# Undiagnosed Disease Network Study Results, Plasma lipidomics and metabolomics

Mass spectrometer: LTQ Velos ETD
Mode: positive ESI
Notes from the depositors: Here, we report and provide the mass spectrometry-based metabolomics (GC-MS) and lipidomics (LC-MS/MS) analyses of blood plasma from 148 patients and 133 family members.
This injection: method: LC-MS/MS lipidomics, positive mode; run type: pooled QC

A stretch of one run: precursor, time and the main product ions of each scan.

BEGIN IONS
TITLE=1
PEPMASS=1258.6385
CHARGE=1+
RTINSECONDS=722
389.2626 42
412.0907 25
520.2171 32
621.0526 24
637.3645 53
638.4927 89
754.2188 16
803.5241 18
863.7751 56
870.2889 41
935.0254 27
945.3823 25
948.1395 42
985.5314 32
991.6489 24
1009.5732 30
1026.0612 33
1059.9469 41
1082.0300 16
1092.5601 100
1095.8146 47
1122.8759 25
1138.3793 56
1173.5630 62
1174.3910 37
1181.8527 22
1183.2104 27
1205.0770 36
1214.3188 18
1216.1240 60
1222.5559 16
1238.4578 42
1240.0582 20
1240.6644 46
1241.7798 21
1243.1399 34
END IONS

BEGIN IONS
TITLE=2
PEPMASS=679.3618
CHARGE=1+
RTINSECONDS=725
183.9913 7
199.0823 7
212.0483 6
233.0899 3
289.1665 3
293.2011 3
305.2223 5
313.2141 11
335.3765 7
375.3426 20
390.3517 8
419.3447 4
433.2192 8
449.2714 19
467.4300 14
477.8202 10
493.4536 6
495.3582 8
505.4445 3
507.4860 9
521.4667 8
549.1262 10
554.1370 7
559.4719 4
561.3815 7
563.5615 2
591.3693 21
607.7883 5
619.4043 40
621.6035 13
635.2943 10
643.6282 9
644.4533 4
651.2088 9
661.3753 30
662.5031 100
END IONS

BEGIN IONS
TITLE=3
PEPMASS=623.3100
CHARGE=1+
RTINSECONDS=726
147.1168 2
148.1197 1
190.1667 1
240.0504 1
244.9970 1
246.0000 1
280.1175 1
295.1112 1
296.1112 1
322.0302 1
352.1712 1
377.0913 1
378.0944 1
379.0963 1
433.1540 6
434.1566 13
435.1591 11
567.2537 1
623.3162 100
END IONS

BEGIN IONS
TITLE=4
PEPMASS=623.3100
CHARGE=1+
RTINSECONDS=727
159.0714 1
215.1245 4
216.1501 2
241.1660 4
242.1673 6
243.1879 5
245.1981 1
271.1534 6
272.1983 8
273.1832 6
279.1663 3
280.0889 2
281.2336 2
335.1185 7
336.1837 11
337.2004 8
378.1486 1
433.1938 5
434.1687 9
435.2028 6
454.1919 3
455.1445 3
509.3784 3
510.2452 19
511.2276 36
559.3514 1
565.2554 3
566.3221 27
567.2621 100
END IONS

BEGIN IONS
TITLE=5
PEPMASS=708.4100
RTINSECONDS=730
253.2417 12
328.3040 18
360.2417 13
375.1655 16
435.2728 14
436.3373 12
437.3094 24
462.9948 11
466.5217 14
477.5182 24
483.2856 20
536.4128 15
564.4799 14
578.4199 16
588.4587 13
590.5446 11
591.6323 12
595.4850 14
607.5894 21
621.6376 29
623.4243 83
624.2766 13
626.4782 12
627.5147 18
634.4569 13
645.5801 14
647.6166 39
648.4678 48
649.4057 79
650.5142 36
651.5345 17
663.2578 17
664.5488 12
690.4944 69
691.5311 100
702.7136 14
END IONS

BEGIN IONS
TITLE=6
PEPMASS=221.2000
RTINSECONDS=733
95.1268 3
97.1331 3
111.1498 9
113.1234 2
119.0234 2
121.0978 2
122.0451 2
125.1342 7
133.0918 9
135.0735 4
143.0948 3
147.1317 7
148.9813 6
150.1955 4
159.1122 3
161.1204 22
162.0822 5
163.0760 19
164.2003 7
165.1940 3
175.1004 28
177.1755 6
179.1136 23
180.0597 5
185.1078 2
189.2277 1
193.2020 12
203.1188 100
END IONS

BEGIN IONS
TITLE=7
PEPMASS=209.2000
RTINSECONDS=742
83.0920 2
99.9727 3
107.0427 2
111.0319 3
121.1083 7
125.1256 3
133.1014 3
135.0923 6
136.9950 1
137.8177 1
139.1855 2
145.1667 1
147.1154 4
149.0687 44
150.9785 17
152.1442 8
153.1049 16
155.1922 2
163.0710 11
166.9352 35
173.2016 4
177.1492 3
179.1793 1
181.1522 10
182.1465 18
191.0986 100
192.1395 6
END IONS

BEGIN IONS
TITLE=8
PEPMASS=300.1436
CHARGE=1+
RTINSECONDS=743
139.0579 2
155.1182 4
164.0640 1
178.9804 6
186.1009 1
205.1030 2
210.0537 3
211.1385 2
212.1641 3
216.1939 2
224.0920 1
225.1491 3
238.2748 5
239.3023 3
240.2154 16
241.0302 9
243.2921 2
254.2326 5
255.1402 7
258.2751 8
265.1715 2
266.2690 2
268.1480 2
272.2332 1
282.1672 48
283.1388 100
END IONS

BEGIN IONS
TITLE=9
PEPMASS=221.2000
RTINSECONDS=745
95.0398 4
96.1307 3
97.0313 2
120.9022 16
125.1471 3
135.1055 10
136.9581 4
139.0313 2
144.9059 2
147.0533 22
149.1309 6
157.0031 4
159.1072 4
161.0303 14
163.0499 17
175.0799 21
177.1529 5
178.1656 2
179.1228 17
180.0425 4
189.1044 12
193.1097 12
194.2007 3
203.1447 100
204.1469 4
END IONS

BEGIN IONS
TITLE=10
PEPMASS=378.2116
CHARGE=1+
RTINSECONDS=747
97.0645 100
99.0438 56
360.1993 43
END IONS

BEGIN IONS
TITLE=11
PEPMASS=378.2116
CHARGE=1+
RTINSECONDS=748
94.9252 20
97.0841 18
99.0644 33
101.0491 9
111.0179 19
113.0595 23
114.9578 10
122.9854 26
131.0095 7
137.0302 10
141.1092 20
142.0290 9
149.0369 10
153.1563 10
157.0405 33
159.1115 7
175.0382 10
181.0743 14
184.0614 16
242.9682 9
248.2408 14
285.1038 9
288.2204 8
301.2491 9
302.2864 9
318.0475 20
320.2608 13
332.3837 11
333.3073 6
334.2374 15
336.2877 16
342.1404 9
343.1647 19
350.3658 11
360.2376 100
361.2633 72
END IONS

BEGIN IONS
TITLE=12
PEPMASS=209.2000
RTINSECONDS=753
69.0055 2
95.1310 4
100.0772 2
104.9798 1
107.1227 2
109.0527 6
113.1495 4
121.1038 6
122.9922 4
124.0670 7
125.0528 3
133.1057 4
135.0937 11
147.0750 7
149.0265 34
151.1360 12
152.1934 9
153.1609 6
163.1546 14
166.0791 3
167.1603 26
173.1835 1
174.0053 1
177.1376 4
191.1160 100
END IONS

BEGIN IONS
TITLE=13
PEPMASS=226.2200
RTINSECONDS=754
72.0704 1
86.0450 34
87.0661 2
100.0081 25
101.1194 1
104.9590 2
109.1443 4
121.9472 4
123.0764 6
128.0982 2
137.9643 1
141.1395 13
147.0794 2
148.0856 1
150.1208 19
152.1329 3
155.1692 6
165.9975 91
167.2136 100
178.1712 2
183.1262 6
184.1931 2
192.2049 3
198.2072 3
208.1492 42
209.0425 14
END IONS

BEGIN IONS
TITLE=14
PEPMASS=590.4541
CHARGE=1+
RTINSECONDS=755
179.1577 2
267.2243 2
279.0822 3
291.1697 2
309.2628 2
325.2137 2
329.2299 2
357.2398 2
371.2943 2
417.1523 2
441.4166 2
443.3488 2
447.3754 2
457.2583 2
485.3344 2
497.5393 2
503.3805 2
505.4143 5
513.2918 2
514.2262 2
517.5109 2
527.3197 2
528.2487 2
529.5480 2
530.4211 4
531.2650 3
532.4108 2
544.4442 2
547.3608 2
554.4134 2
555.3615 6
571.7695 4
572.6204 18
573.4062 100
574.4893 2
582.0260 2
END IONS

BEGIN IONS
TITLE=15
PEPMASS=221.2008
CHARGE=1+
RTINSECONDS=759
97.0961 2
109.1298 3
111.1042 2
113.1125 4
119.1284 8
125.1260 7
132.0176 2
133.0522 3
135.0300 2
136.1660 2
137.0807 4
161.1252 20
163.1571 16
164.0572 1
177.1684 9
179.0673 19
193.1854 5
203.1117 100
204.1836 3
END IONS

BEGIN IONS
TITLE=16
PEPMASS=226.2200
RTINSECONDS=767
69.0456 4
100.0724 30
109.1061 4
112.0456 1
114.0728 2
122.1571 14
123.1382 5
124.0704 2
136.1563 9
137.1104 5
141.1781 23
142.1338 1
148.1697 3
150.1568 14
152.1591 1
154.1104 5
155.1560 9
157.0488 1
165.1939 8
166.1418 64
167.1441 100
168.0142 15
169.2100 7
170.1481 5
181.1439 4
182.2196 1
183.9376 8
186.0893 5
190.2276 11
192.9951 2
208.2493 69
209.1813 19
END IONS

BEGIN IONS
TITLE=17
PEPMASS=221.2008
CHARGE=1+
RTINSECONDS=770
79.0691 2
83.0938 1
98.9861 4
107.0593 2
111.0242 3
113.1010 3
121.0683 3
125.0599 5
132.9985 9
136.1106 3
137.0526 3
141.0257 3
150.0869 2
151.1163 10
159.1217 7
162.1085 10
163.1413 17
164.2094 5
165.0786 8
175.2057 18
178.1963 7
179.1703 18
184.9322 5
188.9785 12
189.8402 2
201.1118 2
203.1241 100
END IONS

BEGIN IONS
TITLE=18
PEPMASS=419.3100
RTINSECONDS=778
71.1005 14
85.0723 33
99.0196 5
113.1234 15
127.0620 97
141.0701 16
148.9654 16
166.9964 5
197.1643 1
261.1573 19
262.2569 1
271.1777 1
273.0587 2
275.0515 100
277.2791 2
279.2927 8
287.1986 1
288.3397 4
289.1868 12
293.1496 60
305.3302 2
307.2284 8
331.3383 2
335.1751 2
345.2124 4
355.3517 1
359.1589 6
361.1848 2
363.2399 4
375.2566 3
377.2271 1
382.3797 2
383.4309 2
401.2713 27
402.3067 4
410.8199 2
END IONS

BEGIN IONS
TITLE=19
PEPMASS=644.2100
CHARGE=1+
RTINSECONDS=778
96.9305 21
113.1480 21
133.0858 100
145.8464 22
165.0945 30
192.1281 23
363.9876 22
369.7837 24
414.7070 21
526.8089 22
590.0712 29
END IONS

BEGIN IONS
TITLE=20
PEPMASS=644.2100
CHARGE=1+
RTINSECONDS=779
177.2030 4
223.0205 9
224.0581 5
225.0588 5
267.0893 5
295.2773 4
309.3680 4
355.2193 19
356.1141 16
357.1831 43
371.1506 29
372.0703 15
373.1741 37
429.2428 4
445.2159 6
446.1324 6
447.1476 22
459.3637 21
518.2772 3
521.2856 3
559.2130 17
567.2543 4
583.5463 5
584.3901 8
585.3228 4
586.3876 5
594.5460 19
595.2992 100
601.9272 3
609.0330 36
614.5550 3
615.7700 3
625.5249 7
626.4963 31
627.5840 60
635.4434 4
END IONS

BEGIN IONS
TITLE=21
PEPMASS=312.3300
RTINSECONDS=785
97.0361 3
98.9355 3
123.1177 6
137.0017 4
138.0905 8
151.0471 4
157.9219 4
168.2160 8
180.1951 6
183.0605 5
195.1761 5
200.1688 3
210.1914 5
212.2404 3
219.2635 4
224.2401 7
233.8340 4
237.9835 11
250.2489 4
252.1496 10
253.2016 17
254.3051 8
255.0580 9
265.2144 3
266.2225 8
267.0233 6
270.2792 13
270.9071 8
276.1956 20
277.2223 7
278.1720 3
279.3391 4
280.2114 6
284.3315 10
294.2096 100
295.1411 39
END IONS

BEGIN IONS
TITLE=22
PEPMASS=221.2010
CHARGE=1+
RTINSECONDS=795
87.0281 1
109.0023 4
111.1023 4
113.0791 2
119.1295 2
123.0572 5
125.0889 3
133.0732 8
135.0334 4
136.0766 1
137.1815 11
137.8175 2
139.8219 1
143.0737 1
147.1787 6
151.1337 3
152.1739 1
161.0609 13
164.1133 1
165.0904 8
175.1585 17
175.9466 1
177.1044 11
178.1877 3
179.1867 12
185.1078 2
189.1675 3
193.1378 2
203.1201 100
204.1386 9
206.2458 2
END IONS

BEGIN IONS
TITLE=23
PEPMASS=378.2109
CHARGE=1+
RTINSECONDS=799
97.0640 27
98.9770 51
101.0938 6
113.0684 33
115.0951 33
117.1542 8
123.0366 37
125.0439 18
126.0872 8
139.0653 7
141.1045 8
153.1771 6
156.1210 7
159.1976 14
169.1829 15
195.2372 12
199.0840 7
215.1399 6
224.2816 6
225.1970 6
241.2535 11
293.1454 10
295.3094 8
300.0942 8
304.2458 9
315.2109 10
316.9337 9
318.2486 20
325.3178 11
336.1656 7
342.3329 8
343.3881 10
350.3041 10
360.2913 100
361.2900 55
373.1441 6
END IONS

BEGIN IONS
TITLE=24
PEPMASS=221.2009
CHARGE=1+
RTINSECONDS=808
107.1124 2
109.0538 13
111.0671 4
118.9990 9
123.0009 3
129.0434 1
133.1069 9
136.0585 2
137.1157 2
147.0881 7
150.1704 5
161.0995 21
163.1358 15
165.0908 12
175.0973 31
177.1197 17
178.1091 8
179.1412 5
180.0193 6
185.1303 5
189.0737 4
193.1562 18
203.0970 100
204.0757 12
END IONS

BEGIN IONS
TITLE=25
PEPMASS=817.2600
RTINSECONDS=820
184.0824 9
193.1624 2
195.1966 2
265.0120 2
282.9502 100
455.3564 3
479.4017 4
488.2729 2
491.3294 2
492.6639 2
496.4206 17
497.4563 7
513.3717 2
515.3915 2
519.3670 2
529.4079 2
535.4890 29
547.3087 2
557.5236 25
565.2781 1
571.7111 1
575.4202 2
645.5107 4
655.5076 1
687.5953 4
695.5253 6
696.6118 5
697.6179 12
711.6817 2
729.4839 2
755.6918 2
757.7123 3
786.6704 2
798.7831 10
799.6849 32
800.7014 11
END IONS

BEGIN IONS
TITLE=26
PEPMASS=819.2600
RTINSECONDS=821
282.9590 100
284.0874 26
353.2401 9
380.2295 36
385.2514 11
470.4335 8
519.2853 13
535.5705 13
536.6292 19
537.3673 19
557.4561 10
558.5116 18
559.4861 11
609.3024 9
615.1920 9
638.9590 8
646.6278 12
653.4991 11
673.4448 8
682.5006 8
687.4892 8
689.3649 9
690.5471 12
697.2324 13
699.4285 12
708.9912 9
734.1935 9
745.3934 12
753.8859 8
759.6646 27
760.6599 18
782.6287 8
796.2830 12
800.9825 19
801.6190 73
813.3953 11
END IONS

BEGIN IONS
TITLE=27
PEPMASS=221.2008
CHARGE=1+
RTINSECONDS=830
81.0485 2
85.1101 2
113.0986 2
122.1274 4
125.0250 1
136.0790 2
137.0713 6
147.1820 2
149.1316 5
150.0925 1
151.0765 3
159.1524 7
161.1712 19
161.9518 2
163.0406 12
164.1861 3
165.1722 9
175.1479 54
177.0924 6
179.1189 19
179.9073 5
192.2057 3
193.1800 9
203.2388 100
203.9871 6
206.2460 1
END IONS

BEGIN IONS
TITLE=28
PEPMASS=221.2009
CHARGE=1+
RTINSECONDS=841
89.0987 2
109.1065 4
113.0317 2
119.0934 2
121.0177 2
125.0643 3
133.1061 2
137.0689 4
147.1327 3
149.0885 4
151.1790 2
161.0702 13
161.8889 2
163.0223 10
165.1971 2
175.1665 11
177.1535 4
179.1381 13
185.1742 7
189.1006 3
193.2126 5
203.0931 100
203.8954 6
END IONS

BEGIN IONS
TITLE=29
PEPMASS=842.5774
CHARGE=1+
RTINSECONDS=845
263.2376 23
295.1915 23
342.1913 23
395.3966 24
422.3959 27
436.1866 33
481.4460 25
485.2841 37
535.2577 41
539.4639 29
560.4162 100
562.2429 39
585.1755 58
586.5912 30
616.3842 23
627.5634 28
642.4422 26
657.6000 45
665.5320 23
672.6061 33
673.2822 37
696.6278 27
699.4609 27
702.4880 45
721.6130 23
725.3911 23
730.3479 27
737.3634 21
757.4693 93
758.0734 20
779.3568 23
783.4603 56
823.7766 31
824.7720 100
830.9088 43
833.3021 39
END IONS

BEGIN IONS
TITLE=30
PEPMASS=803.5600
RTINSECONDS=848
203.0964 4
204.1101 5
205.1663 2
219.1004 100
220.1105 77
221.1218 17
449.2306 1
504.0905 1
505.3654 2
506.1993 1
559.9877 1
561.0662 2
562.2943 2
618.4260 1
673.2510 1
674.4499 3
728.7224 1
729.6213 4
730.5256 8
784.3564 2
785.7014 21
786.5442 43
END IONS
